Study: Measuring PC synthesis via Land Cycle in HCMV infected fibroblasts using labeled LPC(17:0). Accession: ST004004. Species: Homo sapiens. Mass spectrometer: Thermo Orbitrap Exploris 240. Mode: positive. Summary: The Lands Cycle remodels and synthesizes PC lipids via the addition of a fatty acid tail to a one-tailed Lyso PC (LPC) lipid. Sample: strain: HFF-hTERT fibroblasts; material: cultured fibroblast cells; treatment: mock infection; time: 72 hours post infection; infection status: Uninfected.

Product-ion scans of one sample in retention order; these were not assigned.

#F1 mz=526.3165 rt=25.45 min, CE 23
(180.7642,90),(175.8659,100),(169.0281,86),(138.5848,90),(114.4396,100),(106.1681,89),(65.0225,89),(60.5260,80),(56.6111,88)

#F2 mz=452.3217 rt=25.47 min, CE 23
(377.5250,100),(325.5096,96),(156.9657,84),(153.8710,82),(119.3361,97),(82.4788,92),(82.4618,85),(63.1137,90),(60.6186,88),(58.5343,81),(57.2857,78),(52.5746,77),(51.9836,82),(50.4577,80)

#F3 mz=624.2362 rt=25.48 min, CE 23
(530.8909,29),(503.9329,27),(358.0150,26),(245.1348,32),(228.9699,100),(202.0895,52),(181.1794,23)

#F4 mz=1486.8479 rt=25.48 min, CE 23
(1110.5847,52),(852.1331,53),(560.1275,54),(548.1415,46),(532.6510,57),(418.9648,56),(352.0002,50),(202.0894,100),(152.8197,60)

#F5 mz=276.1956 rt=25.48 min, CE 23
(276.1958,100),(234.1854,69),(228.9682,58),(226.7588,49),(202.0894,80),(193.8568,43),(52.0229,47),(50.9020,45)

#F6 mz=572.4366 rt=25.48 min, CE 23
(367.2164,48),(317.1718,50),(228.9721,100),(228.9575,80),(202.0892,82),(202.0661,87),(189.1752,54),(186.9668,44),(154.9894,41),(128.9918,40)

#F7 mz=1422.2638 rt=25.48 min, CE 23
(1366.5183,61),(603.4643,64),(360.3074,59),(223.8760,57),(202.0892,100),(201.8067,70),(175.9413,57),(170.9668,62)

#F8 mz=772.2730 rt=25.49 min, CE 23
(639.7077,49),(528.7604,51),(378.7564,42),(256.3203,41),(231.2288,45),(228.9695,67),(202.0894,100),(147.0626,47),(108.9333,51),(90.8901,45),(82.9454,61),(80.9480,53)

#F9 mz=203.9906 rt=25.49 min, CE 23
(203.9908,100),(202.0775,99),(170.8549,17),(129.9240,15),(48.9280,15)

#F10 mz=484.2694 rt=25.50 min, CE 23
(484.2757,43),(473.9700,15),(442.2657,16),(211.2494,14),(203.0819,16),(202.0782,100),(157.1223,14)

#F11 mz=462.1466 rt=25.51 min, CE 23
(206.8491,16),(202.0777,100),(201.9005,16),(162.1785,15),(113.9873,14)

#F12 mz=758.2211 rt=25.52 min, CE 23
(758.2214,7),(503.1067,53),(489.0599,6),(429.0887,57),(415.0374,52),(359.0280,41),(355.0708,45),(341.0172,7),(309.8925,5),(299.0618,100),(295.1030,12),(281.0515,33),(239.0957,14),(225.0430,11),(221.0847,20),(202.0777,31),(179.1810,5),(167.0560,5),(157.8753,5),(149.0451,12),(108.1244,6),(88.9784,6)
